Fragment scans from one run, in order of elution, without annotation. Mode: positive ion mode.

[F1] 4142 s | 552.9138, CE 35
274.107 (335) 275.111 (130) 276.159 (155) 277.208 (230) 278.284 (454) 279.269 (897) 310.128 (92) 320.293 (83) 376.176 (93) 377.185 (86) 403.329 (133) 404.436 (255) 405.318 (1000) 410.453 (120) 423.264 (280) 424.334 (146) 451.450 (118) 477.327 (221) 478.747 (114) 534.297 (203) 535.432 (258) 536.488 (264)

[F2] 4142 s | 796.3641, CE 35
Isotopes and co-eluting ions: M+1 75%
238.085 (76) 274.135 (196) 350.178 (71) 425.250 (73) 479.177 (57) 505.180 (116) 574.314 (48) 649.322 (1000) 667.283 (221) 712.512 (134) 721.334 (116) 742.425 (129) 760.253 (59) 764.455 (81) 777.840 (264) 778.486 (356)

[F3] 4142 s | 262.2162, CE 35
203.159 (1000) 234.081 (49) 244.143 (62)

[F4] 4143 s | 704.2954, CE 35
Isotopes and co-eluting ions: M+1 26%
202.048 (73) 237.937 (43) 325.131 (41) 326.267 (47) 344.396 (57) 359.273 (279) 367.243 (51) 376.326 (88) 377.345 (69) 385.362 (220) 402.322 (101) 412.171 (58) 413.376 (49) 521.413 (50) 559.598 (246) 560.501 (106) 577.397 (1000) 683.550 (46) 687.421 (170) 688.333 (239)

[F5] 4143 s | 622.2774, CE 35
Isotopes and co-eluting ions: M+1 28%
475.326 (1000)

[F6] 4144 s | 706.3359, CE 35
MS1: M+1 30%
202.115 (57) 209.177 (64) 328.257 (78) 358.653 (51) 359.370 (303) 367.213 (65) 376.336 (126) 385.194 (254) 402.245 (194) 502.545 (82) 520.540 (57) 558.781 (73) 559.508 (203) 560.356 (150) 577.335 (1000) 687.456 (127) 688.513 (237) 689.501 (44)

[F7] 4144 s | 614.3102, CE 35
351.320 (233) 403.173 (133) 425.382 (191) 467.373 (284) 474.783 (151) 485.213 (198) 492.701 (182) 509.550 (156) 512.135 (156) 533.499 (200) 539.073 (175) 549.781 (140) 551.617 (134) 555.432 (134) 561.931 (155) 570.017 (144) 574.786 (149) 577.593 (148) 590.645 (151) 595.680 (763) 596.356 (1000) 605.001 (224)

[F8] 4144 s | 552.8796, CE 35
199.051 (81) 274.111 (357) 275.167 (114) 276.182 (109) 277.230 (232) 278.275 (323) 279.268 (683) 376.281 (83) 392.187 (165) 403.349 (103) 404.227 (233) 405.304 (1000) 406.339 (144) 423.091 (212) 424.366 (129) 451.392 (106) 452.392 (101) 477.460 (177) 518.262 (122) 534.369 (358) 535.240 (233) 536.466 (305)

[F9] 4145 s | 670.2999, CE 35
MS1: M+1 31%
509.269 (165) 638.339 (1000)

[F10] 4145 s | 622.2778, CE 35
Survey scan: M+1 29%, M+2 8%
475.299 (1000)

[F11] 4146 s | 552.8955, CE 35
274.192 (198) 275.204 (147) 277.155 (135) 278.334 (281) 279.161 (455) 376.212 (77) 392.360 (126) 403.454 (210) 404.667 (133) 405.319 (1000) 406.265 (82) 410.386 (232) 423.303 (219) 451.347 (80) 452.402 (130) 477.179 (209) 487.887 (160) 507.198 (75) 534.290 (255) 535.256 (320) 536.531 (240) 543.716 (127)

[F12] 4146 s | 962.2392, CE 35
287.348 (172) 379.682 (125) 403.171 (260) 520.875 (182) 571.045 (208) 589.555 (236) 686.384 (235) 735.567 (198) 776.291 (408) 782.199 (367) 799.069 (514) 800.594 (131) 814.557 (129) 832.798 (140) 848.460 (351) 871.064 (183) 884.870 (224) 906.747 (135) 925.729 (125) 931.984 (778) 943.645 (1000) 944.350 (607)

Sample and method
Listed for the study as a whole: Petroselinum crispum, blank sample
Instrument: LTQ-FT (Thermo Fisher Scientific)
Run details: treatment: cultivation shelf grown; cultivar: Paramount; tissue: root; organism: Petroselinum crispum
Project: LC-MS analysis of parsley
Repository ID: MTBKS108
